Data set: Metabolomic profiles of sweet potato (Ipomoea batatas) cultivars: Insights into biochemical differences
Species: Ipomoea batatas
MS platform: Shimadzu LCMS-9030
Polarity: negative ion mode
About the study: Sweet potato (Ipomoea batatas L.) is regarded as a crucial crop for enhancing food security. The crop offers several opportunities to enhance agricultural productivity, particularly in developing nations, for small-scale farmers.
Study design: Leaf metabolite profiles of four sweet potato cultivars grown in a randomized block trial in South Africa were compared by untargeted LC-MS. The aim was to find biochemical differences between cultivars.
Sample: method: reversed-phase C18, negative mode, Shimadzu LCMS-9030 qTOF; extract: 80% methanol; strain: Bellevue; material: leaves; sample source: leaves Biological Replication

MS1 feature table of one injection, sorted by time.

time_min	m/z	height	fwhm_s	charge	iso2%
3.42	610.1511	8.9e2	5	-	-
3.43	444.1965	8.5e2	4	-	-
3.43	594.1408	3.5e3	4	1	-
3.43	627.1581	2.4e3	6	-	-
3.43	841.2410	2.1e3	2	-	-
3.43	515.1403	1.7e3	4	-	-
3.43	353.1848	8.4e2	2	-	-
3.44	337.0924	1.9e3	4	-	-
3.44	467.1296	9.7e2	2	-	-
3.44	383.0083	2.3e3	6	-	-
3.44	358.0627	1.4e3	4	-	-
3.44	326.0521	1.1e3	4	-	-
3.44	291.0769	2.2e3	1	-	-
3.44	683.1837	1.5e3	3	-	-
3.44	643.1666	1.5e3	4	-	-
3.44	387.0487	1.2e3	5	-	-
3.44	403.0650	1.0e3	3	-	-
3.44	842.2481	8.8e2	1	-	-
3.45	329.0900	2.1e3	7	-	-
3.45	367.1039	1.3e3	8	-	-
3.45	579.1488	3.5e3	4	-	-
3.45	499.1465	1.7e3	4	-	-
3.45	523.1224	1.4e3	5	-	-
3.45	207.0512	2.2e3	3	-	-
3.45	651.1592	1.7e3	5	-	-
3.45	481.1361	1.4e3	4	-	-
3.45	385.0715	9.6e2	4	-	-
3.45	303.0517	8.8e2	8	-	-
3.46	383.0450	1.2e3	5	-	-
3.46	447.0943	1.1e3	5	-	-
3.46	449.2039	8.4e2	9	-	-
3.46	449.1091	2.2e3	4	-	-
3.46	352.0696	9.4e2	3	-	-
3.46	377.0554	3.4e3	4	-	-
3.46	245.0824	1.2e3	4	-	-
3.46	621.1621	1.1e3	4	-	-
3.47	501.1185	3.3e3	6	1	-
3.47	580.1535	1.2e3	3	-	-
3.47	469.1361	1.1e3	6	-	-
3.47	549.1250	8.7e2	4	-	-
3.47	515.1247	1.5e3	4	-	-
3.47	487.1025	1.1e3	4	1	54
3.47	336.0809	9.6e2	5	-	-
3.47	543.0460	3.6e3	4	1	-
3.47	297.0616	1.6e3	3	-	-
3.47	371.0914	1.3e3	4	-	-
3.47	481.1020	1.1e3	5	-	-
3.47	391.0647	1.1e3	4	-	-
3.48	487.1463	3.0e3	6	1	-
3.48	503.1154	1.7e3	5	-	-
3.48	445.1078	1.7e3	3	2	-
3.48	535.1357	8.5e2	6	-	-
3.48	407.0447	3.6e3	4	1	-
3.49	327.0489	2.6e3	7	-	-
3.49	555.1180	1.6e3	2	-	-
3.49	927.2026	9.6e2	5	-	-
3.49	924.2513	1.9e3	4	1	-
3.49	636.1415	1.1e3	6	-	-
3.49	737.1713	9.4e2	2	-	-
3.50	497.1304	1.3e3	4	-	-
3.50	805.1879	1.2e3	4	-	-
3.50	457.1364	1.0e3	2	-	-
3.51	931.2217	1.7e3	6	1	-
3.51	751.1510	1.5e3	5	-	-
3.51	663.1533	1.0e3	5	-	-
3.51	353.2768	9.0e2	3	-	-
3.51	353.5119	1.1e3	1	-	-
3.51	717.1723	2.3e3	4	-	-
3.51	723.1792	1.0e3	4	-	-
3.51	593.1092	9.6e2	6	-	-
3.51	477.1266	9.2e2	2	-	-
3.52	710.1918	1.6e3	4	-	-
3.52	708.3228	1.2e3	1	-	-
3.52	979.2380	3.1e3	4	1	26
3.52	681.1484	2.4e3	4	-	-
3.52	466.6146	1.8e3	5	-	-
3.52	353.5548	1.1e3	1	-	-
3.52	303.0879	1.0e3	5	-	-
3.52	476.1218	9.3e2	5	-	-
3.52	354.4104	8.9e2	4	-	-
3.53	659.1650	2.7e3	4	1	-
3.53	354.2322	1.1e3	6	-	-
3.53	973.2272	1.0e3	7	-	-
3.53	951.4533	1.0e3	3	-	-
3.53	354.3251	9.4e2	4	-	-
3.53	745.1423	8.4e2	2	-	-
3.53	718.1760	8.3e2	4	-	-
3.53	354.3898	8.3e2	5	-	-
3.53	658.1584	2.6e3	6	-	-
3.53	192.0596	1.9e3	5	-	-
3.53	461.1674	1.7e3	5	-	-
3.53	465.2794	1.2e3	4	-	-
3.53	737.1713	1.1e3	2	-	-
3.53	715.1706	1.1e3	5	-	-
3.53	354.3449	1.0e3	5	-	-
3.54	353.6933	1.1e3	1	-	-
3.54	387.1306	1.0e3	12	-	-
3.54	354.3664	9.5e2	5	-	-
3.54	936.2416	9.2e2	4	-	-
3.54	466.1132	3.1e3	5	1	-
3.54	739.1726	2.9e3	9	-	-
3.54	354.2086	1.6e3	6	-	-
3.54	353.7358	1.6e3	3	-	-
3.54	354.3021	9.0e2	5	3	-
3.54	622.1274	8.7e2	6	-	-
3.55	353.6582	1.2e3	1	-	-
3.55	353.4383	1.1e3	2	3	-
3.55	353.3639	1.2e3	2	2	-
3.55	451.0624	2.3e3	6	-	-
3.55	353.4843	1.0e3	3	-	-
3.56	929.2177	1.9e3	4	1	-
3.56	353.8461	8.9e2	1	-	-
3.56	711.1593	1.9e3	3	1	-
3.56	838.1978	1.3e3	4	1	-
3.56	429.1416	1.0e3	10	-	-
3.56	353.7083	8.3e2	1	-	-
3.57	737.1416	1.6e3	5	-	-
3.57	382.1149	1.1e3	4	-	-
3.57	737.0708	9.0e2	4	-	-
3.57	509.1306	3.3e3	4	1	-
3.57	353.4005	1.1e3	1	-	-
3.57	699.6640	1.1e3	7	-	-
3.57	385.1514	9.0e2	4	-	-
3.58	635.1619	8.4e2	4	-	-
3.58	443.1565	8.4e2	5	-	-
3.58	837.1928	2.3e3	4	-	-
3.58	713.1719	1.6e3	4	-	-
3.58	611.1502	1.2e3	5	-	-
3.58	815.1692	9.8e2	5	-	-
3.58	533.2629	8.4e2	3	-	-
3.59	869.3670	8.8e2	3	-	-
3.59	338.0967	2.8e3	5	1	-
3.59	517.1568	2.0e3	5	1	-
3.59	493.1358	1.5e3	3	-	-
3.59	404.1502	1.1e3	5	-	-
3.59	651.1560	9.7e2	6	-	-
3.59	895.1987	9.4e2	3	-	-
3.59	691.1875	8.8e2	4	-	-
3.59	887.2233	2.1e3	7	1	-
3.59	711.1504	1.4e3	2	-	-
3.59	893.2031	1.1e3	3	-	-
3.60	383.0452	1.4e3	5	-	-
3.60	869.3970	1.3e3	2	-	-
3.60	563.1608	1.1e3	2	-	-
3.60	405.0808	1.0e3	4	-	-
3.60	391.1403	9.5e2	4	-	-
3.60	537.1252	8.4e2	5	-	-
3.60	819.2207	2.5e3	4	1	-
3.60	437.1459	1.5e3	3	-	-
3.60	553.1005	1.4e3	4	-	-
3.60	555.1192	1.3e3	6	-	-
3.60	700.1651	1.2e3	7	-	-
3.60	724.1764	9.7e2	7	2	-
3.60	433.0956	1.2e3	4	-	-
3.60	409.0607	8.6e2	4	-	-
3.61	891.2007	3.0e3	6	-	-
3.61	447.1514	2.7e3	4	1	-
3.61	423.0750	2.2e3	5	-	-
3.61	397.1148	1.1e3	4	-	-
3.61	551.1770	1.0e3	4	-	-
3.61	868.2049	1.9e3	9	-	-
3.61	739.6837	1.2e3	7	1	-
3.61	438.1417	1.2e3	4	-	-
3.61	733.1783	1.1e3	6	-	-
3.61	629.0684	9.8e2	4	-	-
3.61	425.1672	9.2e2	6	-	-
3.61	706.1728	8.3e2	4	-	-
3.61	665.1738	3.3e3	4	1	-
3.61	872.2255	1.6e3	6	-	-
3.61	905.2379	1.5e3	4	1	-
3.61	570.1308	1.5e3	4	2	-
3.61	593.1340	1.5e3	3	2	-
3.61	609.1467	1.5e3	4	-	-
3.61	623.3173	1.3e3	4	-	-
3.61	551.1800	1.1e3	2	-	-
3.61	433.2091	1.1e3	4	-	-
3.61	471.1154	8.5e2	3	-	-
3.62	937.2595	2.7e3	4	1	-
3.62	983.2335	1.3e3	1	-	-
3.62	569.1240	1.2e3	4	-	-
3.62	273.0076	3.4e3	4	-	-
3.62	769.2042	2.1e3	4	1	-
3.62	295.0827	1.4e3	4	-	-
3.62	433.0991	1.3e3	4	2	-
3.62	787.1943	1.7e3	7	1	-
3.62	381.0837	1.1e3	4	-	-
3.63	383.0990	3.2e3	4	1	-
3.63	740.1785	1.9e3	10	-	-
3.63	924.2509	1.8e3	5	-	-
3.63	563.0895	1.2e3	5	-	-
3.63	401.1452	1.0e3	5	-	-
3.63	545.1213	1.0e3	4	-	-
3.63	667.1768	9.7e2	4	-	-
3.63	623.1623	1.2e3	7	1	-
3.63	939.2424	1.1e3	4	-	-
3.63	780.2020	9.5e2	4	-	-
3.64	917.2386	3.1e3	4	1	-
3.64	455.1544	1.3e3	4	-	-
3.64	481.1360	1.1e3	3	-	-
3.64	455.0981	9.7e2	5	-	-
